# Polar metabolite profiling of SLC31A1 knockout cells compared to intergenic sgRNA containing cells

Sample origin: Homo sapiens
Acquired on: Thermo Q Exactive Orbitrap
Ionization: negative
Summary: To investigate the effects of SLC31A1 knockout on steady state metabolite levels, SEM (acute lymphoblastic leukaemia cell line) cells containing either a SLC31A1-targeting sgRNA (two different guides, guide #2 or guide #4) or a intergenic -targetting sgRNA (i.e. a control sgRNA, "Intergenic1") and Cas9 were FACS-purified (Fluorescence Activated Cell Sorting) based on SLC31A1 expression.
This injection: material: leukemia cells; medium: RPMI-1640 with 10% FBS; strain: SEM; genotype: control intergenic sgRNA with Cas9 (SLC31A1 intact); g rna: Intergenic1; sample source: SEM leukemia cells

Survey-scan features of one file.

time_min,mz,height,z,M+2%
9.02,85.029,1.2e6,-,-
9.02,88.040,1.2e6,-,-
9.02,249.025,8.5e5,-,-
9.02,369.045,3.1e5,-,-
9.02,483.044,2.7e5,-,-
9.02,322.980,2.6e5,-,-
9.02,489.069,2.0e5,-,-
9.04,187.022,9.2e5,-,-
9.04,191.037,5.1e5,-,-
9.04,92.047,4.4e5,-,-
9.04,396.024,4.3e5,-,-
9.04,220.083,3.9e5,-,-
9.04,169.008,3.2e5,-,-
9.04,513.107,3.1e5,-,-
9.04,206.997,2.9e5,-,-
9.04,98.025,2.7e5,-,-
9.04,135.971,2.5e5,-,-
9.04,790.942,1.9e5,-,-
9.06,353.070,2.1e6,1,-
9.06,339.091,8.4e5,-,-
9.06,100.040,6.8e5,-,-
9.06,366.073,5.5e5,-,-
9.06,139.985,4.9e5,-,-
9.06,145.051,2.8e5,-,-
9.06,168.012,2.5e5,-,-
9.08,165.098,1.5e6,-,-
9.08,135.035,6.1e5,-,-
9.08,338.912,4.7e5,-,-
9.08,195.030,3.3e5,-,-
9.08,519.104,3.0e5,-,-
9.08,304.060,2.0e5,-,-
9.08,337.076,2.0e5,-,-
9.10,367.069,2.2e6,1,-
9.10,439.090,5.9e5,-,-
9.10,421.062,5.5e5,-,-
9.10,268.018,3.1e5,-,-
9.10,176.057,2.7e5,-,-
9.10,203.056,2.6e5,-,-
9.10,337.069,2.0e5,-,-
9.10,412.099,1.9e5,-,-
9.12,266.088,7.3e5,-,-
9.12,260.041,3.7e5,-,-
9.12,245.078,3.1e5,-,-
9.12,334.059,2.8e5,-,-
9.12,541.099,2.1e5,-,-
9.12,242.031,2.0e5,-,-
9.14,269.014,6.6e5,-,-
9.14,171.041,5.1e5,-,-
9.14,267.072,4.4e5,-,-
9.14,125.995,2.1e5,-,-
9.15,221.030,1.3e6,-,-
9.15,468.088,6.0e5,-,-
9.15,192.051,4.7e5,-,-
9.15,296.041,4.2e5,-,-
9.15,237.004,3.3e5,-,-
9.15,170.993,1.9e5,-,-
9.17,381.084,1.3e6,1,-
9.17,253.056,6.1e5,-,-
9.17,395.064,5.7e5,-,-
9.17,197.977,3.7e5,-,-
9.17,427.090,2.5e5,-,-
9.17,86.025,1.8e5,-,-
9.17,363.038,1.7e5,-,-
9.17,250.057,1.7e5,-,-
9.17,109.029,1.7e5,-,-
9.19,249.042,4.3e5,-,-
9.19,206.067,3.9e5,-,-
9.19,375.074,2.8e5,-,-
9.19,237.124,2.8e5,-,-
9.19,426.954,2.4e5,-,-
9.21,278.056,1.5e6,1,44
9.21,85.029,8.7e5,-,-
9.21,87.009,6.6e5,-,-
9.21,297.883,5.3e5,-,-
9.21,168.043,4.6e5,-,-
9.23,291.036,1.8e6,1,-
9.23,135.025,5.4e5,-,-
9.23,346.056,5.1e5,-,-
9.23,389.053,3.6e5,-,-
9.23,127.040,3.5e5,-,-
9.23,135.072,3.4e5,-,-
9.23,251.077,2.1e5,-,-
9.23,448.078,1.7e5,-,-
9.25,115.004,2.4e6,-,-
9.25,466.088,8.8e5,-,-
9.25,306.052,8.3e5,1,44
9.25,449.074,5.3e5,-,-
9.25,197.977,4.5e5,-,-
9.25,204.051,2.1e5,-,-
9.25,368.089,1.7e5,-,-
9.27,118.051,1.5e6,-,-
9.27,540.053,9.8e5,1,-
9.27,143.035,5.3e5,-,-
9.27,383.083,3.4e5,-,-
9.27,135.037,2.1e5,-,-
9.27,129.056,1.7e5,-,-
9.29,662.104,1.6e6,1,-
9.29,259.046,1.1e6,1,-
9.29,173.046,8.4e5,-,-
9.29,71.014,7.3e5,-,-
